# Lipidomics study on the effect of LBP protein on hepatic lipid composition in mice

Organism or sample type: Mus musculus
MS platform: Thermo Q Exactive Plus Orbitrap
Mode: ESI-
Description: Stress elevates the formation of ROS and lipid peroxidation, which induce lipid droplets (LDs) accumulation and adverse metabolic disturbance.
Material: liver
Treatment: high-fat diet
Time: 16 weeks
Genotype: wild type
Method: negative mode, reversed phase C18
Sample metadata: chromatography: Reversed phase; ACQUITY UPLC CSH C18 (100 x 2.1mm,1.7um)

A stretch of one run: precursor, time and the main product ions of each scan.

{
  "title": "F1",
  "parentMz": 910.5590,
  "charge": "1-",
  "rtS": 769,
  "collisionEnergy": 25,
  "peaks": {"126.9032": 100}
}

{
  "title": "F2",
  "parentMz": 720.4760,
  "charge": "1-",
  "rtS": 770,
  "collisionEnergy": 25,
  "peaks": {"126.9031": 100, "226.6884": 4}
}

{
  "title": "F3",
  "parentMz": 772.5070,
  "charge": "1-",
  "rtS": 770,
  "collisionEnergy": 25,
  "peaks": {"126.9031": 100}
}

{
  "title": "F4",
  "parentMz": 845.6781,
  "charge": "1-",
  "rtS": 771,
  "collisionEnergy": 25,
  "peaks": {"168.0409": 11, "785.6494": 100}
}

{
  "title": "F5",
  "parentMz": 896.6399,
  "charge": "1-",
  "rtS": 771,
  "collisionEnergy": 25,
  "peaks": {"112.9838": 100, "301.5476": 5}
}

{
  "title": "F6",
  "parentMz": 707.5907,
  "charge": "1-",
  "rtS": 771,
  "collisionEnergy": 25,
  "peaks": {"112.9833": 93, "124.0163": 74, "168.0374": 61, "228.9105": 100, "511.2841": 70}
}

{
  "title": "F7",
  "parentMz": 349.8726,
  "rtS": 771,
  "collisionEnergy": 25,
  "peaks": {"81.0577": 2, "126.9034": 11, "129.0769": 2, "265.1466": 4, "321.8701": 3, "349.8721": 100}
}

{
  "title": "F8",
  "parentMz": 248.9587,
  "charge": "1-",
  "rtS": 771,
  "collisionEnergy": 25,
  "peaks": {"112.9838": 100, "180.9109": 9}
}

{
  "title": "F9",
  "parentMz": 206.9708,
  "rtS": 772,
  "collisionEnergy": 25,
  "peaks": {"118.9912": 17, "121.0277": 5, "162.9810": 100, "164.8942": 9, "206.9707": 50}
}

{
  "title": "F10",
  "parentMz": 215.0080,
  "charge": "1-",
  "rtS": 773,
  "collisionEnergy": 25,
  "peaks": {"214.9594": 1, "215.0079": 100, "215.0469": 1, "215.0570": 1, "215.1269": 1}
}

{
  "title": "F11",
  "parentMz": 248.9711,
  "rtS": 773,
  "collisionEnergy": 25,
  "peaks": {"112.9838": 100, "180.9103": 9, "248.9714": 87}
}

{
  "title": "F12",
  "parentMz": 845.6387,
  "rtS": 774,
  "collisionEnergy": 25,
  "peaks": {"126.9031": 5, "168.0410": 11, "785.6489": 100, "785.8130": 4}
}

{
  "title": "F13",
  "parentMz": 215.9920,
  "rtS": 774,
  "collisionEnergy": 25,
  "peaks": {"144.0072": 2, "215.9918": 100}
}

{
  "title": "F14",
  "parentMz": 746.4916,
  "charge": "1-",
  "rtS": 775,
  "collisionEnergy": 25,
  "peaks": {"126.9032": 100}
}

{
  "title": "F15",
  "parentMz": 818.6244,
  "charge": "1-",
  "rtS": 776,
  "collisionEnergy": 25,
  "peaks": {"168.9734": 41, "464.8477": 34, "746.4432": 37, "818.6234": 100}
}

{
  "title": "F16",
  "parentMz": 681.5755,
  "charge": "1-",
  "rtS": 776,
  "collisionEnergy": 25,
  "peaks": {"82.4839": 72, "90.5590": 64, "98.2740": 62, "169.0049": 64, "178.2534": 71, "229.4671": 100, "301.5501": 68, "486.0594": 66, "659.0629": 83}
}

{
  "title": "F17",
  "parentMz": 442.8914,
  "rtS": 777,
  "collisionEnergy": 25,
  "peaks": {"93.0233": 10, "102.9551": 100, "112.9836": 17, "169.9523": 9, "238.9305": 29}
}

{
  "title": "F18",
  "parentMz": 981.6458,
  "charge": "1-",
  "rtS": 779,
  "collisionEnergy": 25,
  "peaks": {"112.9838": 100, "180.9719": 10, "785.6500": 16}
}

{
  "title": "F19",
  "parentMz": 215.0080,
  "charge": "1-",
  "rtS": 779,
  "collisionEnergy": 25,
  "peaks": {"214.9594": 1, "214.9689": 1, "215.0078": 100, "215.0467": 1, "215.0573": 1}
}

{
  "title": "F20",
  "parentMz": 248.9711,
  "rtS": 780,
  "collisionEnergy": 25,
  "peaks": {"112.9838": 100, "180.9111": 8, "248.9713": 98}
}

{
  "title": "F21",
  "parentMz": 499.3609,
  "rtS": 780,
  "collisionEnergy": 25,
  "peaks": {"94.8833": 8, "119.1545": 9, "125.0953": 100, "126.9036": 9, "144.8898": 9, "158.9767": 15, "187.0962": 51, "235.1410": 10, "243.1213": 39, "255.2310": 97, "261.1332": 56, "294.8841": 17, "360.0153": 9, "499.3631": 50}
}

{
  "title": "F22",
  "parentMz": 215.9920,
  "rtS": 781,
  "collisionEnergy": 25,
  "peaks": {"144.0072": 3, "215.9916": 100}
}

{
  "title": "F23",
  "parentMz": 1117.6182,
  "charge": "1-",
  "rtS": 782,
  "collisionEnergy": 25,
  "peaks": {"110.9338": 5, "112.9838": 100, "180.9707": 25, "248.9590": 33, "316.9443": 6, "828.6345": 6, "878.9512": 6}
}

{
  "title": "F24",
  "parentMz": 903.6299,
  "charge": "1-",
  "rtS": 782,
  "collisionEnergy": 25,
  "peaks": {"102.9550": 100, "229.7531": 8, "301.0513": 8, "417.1249": 7, "519.7632": 6, "699.5298": 7, "785.6467": 21, "856.5338": 7}
}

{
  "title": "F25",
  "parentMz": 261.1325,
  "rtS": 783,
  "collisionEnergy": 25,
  "peaks": {"125.0952": 46, "126.9030": 19, "169.0844": 4, "187.0958": 100, "214.9241": 4, "261.1326": 53}
}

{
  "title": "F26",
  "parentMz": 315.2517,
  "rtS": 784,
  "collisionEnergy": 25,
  "peaks": {"83.1054": 2, "112.9837": 4, "121.1301": 1, "178.9560": 2, "246.9439": 3, "287.2221": 2, "315.2515": 100}
}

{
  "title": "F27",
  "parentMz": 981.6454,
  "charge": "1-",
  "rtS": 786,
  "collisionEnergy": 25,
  "peaks": {"112.9837": 100, "134.0636": 4, "180.9706": 12, "181.0372": 5, "228.9079": 10, "468.8000": 5, "469.1789": 5, "785.6422": 21, "795.2737": 5, "841.1585": 6}
}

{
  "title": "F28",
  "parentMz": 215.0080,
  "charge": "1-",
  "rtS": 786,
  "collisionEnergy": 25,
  "peaks": {"214.9587": 1, "215.0078": 100, "215.1265": 1}
}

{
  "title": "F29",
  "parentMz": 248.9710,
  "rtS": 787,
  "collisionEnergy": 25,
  "peaks": {"112.9838": 100, "180.9106": 10, "248.9713": 65}
}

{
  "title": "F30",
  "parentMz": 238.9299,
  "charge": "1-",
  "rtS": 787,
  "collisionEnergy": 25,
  "peaks": {"102.9550": 100, "112.9840": 9, "126.9032": 16, "171.0104": 4, "195.1370": 7, "223.0265": 11}
}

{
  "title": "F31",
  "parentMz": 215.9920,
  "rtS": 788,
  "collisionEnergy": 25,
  "peaks": {"144.0069": 2, "215.9920": 100}
}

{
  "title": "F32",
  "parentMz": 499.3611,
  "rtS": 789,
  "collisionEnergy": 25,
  "peaks": {"91.1201": 7, "125.0954": 91, "158.9764": 16, "168.0437": 8, "174.9537": 10, "187.0960": 57, "226.9646": 13, "243.1211": 46, "255.2306": 100, "261.1322": 45, "294.8836": 21, "304.9113": 9, "499.3646": 48}
}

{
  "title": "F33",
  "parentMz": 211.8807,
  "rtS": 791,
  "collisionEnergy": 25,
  "peaks": {"126.9030": 100, "211.8806": 25}
}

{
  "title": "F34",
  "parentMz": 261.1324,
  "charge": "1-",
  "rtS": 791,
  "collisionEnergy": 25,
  "peaks": {"124.9452": 4, "125.0953": 42, "126.9034": 26, "187.0955": 100, "214.9237": 8, "261.1334": 47}
}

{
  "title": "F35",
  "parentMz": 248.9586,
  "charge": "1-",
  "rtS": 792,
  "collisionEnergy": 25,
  "peaks": {"112.9838": 100, "180.9107": 9}
}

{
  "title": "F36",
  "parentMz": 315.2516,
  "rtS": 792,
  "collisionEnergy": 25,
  "peaks": {"112.9837": 5, "126.9035": 3, "178.8961": 2, "178.9496": 3, "246.8823": 4, "246.9418": 4, "292.2549": 2, "297.2437": 2, "312.8557": 2, "315.2516": 100}
}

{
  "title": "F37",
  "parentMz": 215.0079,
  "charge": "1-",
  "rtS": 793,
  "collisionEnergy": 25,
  "peaks": {"214.9583": 1, "215.0078": 100, "215.1267": 1}
}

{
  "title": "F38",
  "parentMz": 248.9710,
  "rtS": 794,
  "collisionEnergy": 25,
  "peaks": {"112.9838": 100, "180.9108": 8, "248.9713": 67}
}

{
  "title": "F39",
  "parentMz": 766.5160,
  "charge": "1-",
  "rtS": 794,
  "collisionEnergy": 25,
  "peaks": {"126.9031": 100}
}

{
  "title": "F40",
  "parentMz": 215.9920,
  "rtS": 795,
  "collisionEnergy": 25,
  "peaks": {"144.0072": 2, "215.9917": 100}
}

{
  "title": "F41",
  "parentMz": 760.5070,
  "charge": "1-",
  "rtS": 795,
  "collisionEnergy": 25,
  "peaks": {"126.9031": 100}
}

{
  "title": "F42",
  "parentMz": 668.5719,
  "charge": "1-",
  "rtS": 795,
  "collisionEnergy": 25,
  "peaks": {"76.2652": 84, "76.3050": 77, "78.6654": 96, "93.9524": 88, "98.2630": 91, "231.3091": 100, "301.5500": 93, "420.6591": 86, "597.5466": 84}
}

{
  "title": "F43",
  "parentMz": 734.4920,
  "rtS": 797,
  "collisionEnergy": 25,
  "peaks": {"126.9032": 100}
}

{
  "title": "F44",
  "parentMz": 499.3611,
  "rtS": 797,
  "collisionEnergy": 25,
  "peaks": {"125.0953": 100, "126.9033": 7, "148.9553": 6, "158.9764": 25, "159.9915": 6, "174.9554": 8, "187.0957": 44, "226.9642": 23, "243.1228": 39, "250.8951": 8, "255.2311": 99, "261.1321": 56, "294.8847": 19, "499.3618": 34}
}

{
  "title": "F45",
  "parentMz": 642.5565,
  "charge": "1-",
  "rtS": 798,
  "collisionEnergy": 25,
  "peaks": {"145.8984": 57, "203.0745": 60, "229.7752": 100, "294.2220": 60}
}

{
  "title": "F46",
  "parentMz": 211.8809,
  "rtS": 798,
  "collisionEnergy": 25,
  "peaks": {"126.9031": 100, "211.8808": 23}
}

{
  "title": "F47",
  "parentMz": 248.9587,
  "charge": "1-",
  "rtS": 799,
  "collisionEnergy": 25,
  "peaks": {"112.9838": 100, "180.9106": 10}
}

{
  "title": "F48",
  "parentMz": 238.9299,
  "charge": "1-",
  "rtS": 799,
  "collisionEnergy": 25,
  "peaks": {"102.9551": 100, "112.9836": 8, "126.9032": 16, "170.8819": 5, "195.1376": 10, "223.0280": 5, "226.8583": 6}
}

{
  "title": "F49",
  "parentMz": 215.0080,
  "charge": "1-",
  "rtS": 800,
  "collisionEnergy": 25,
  "peaks": {"215.0078": 100, "215.0468": 1, "215.0568": 1}
}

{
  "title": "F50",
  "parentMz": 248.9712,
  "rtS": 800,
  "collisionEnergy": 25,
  "peaks": {"112.9838": 100, "180.9108": 8, "248.9712": 58}
}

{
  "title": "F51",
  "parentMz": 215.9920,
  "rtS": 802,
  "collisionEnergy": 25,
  "peaks": {"144.0073": 2, "215.9919": 100}
}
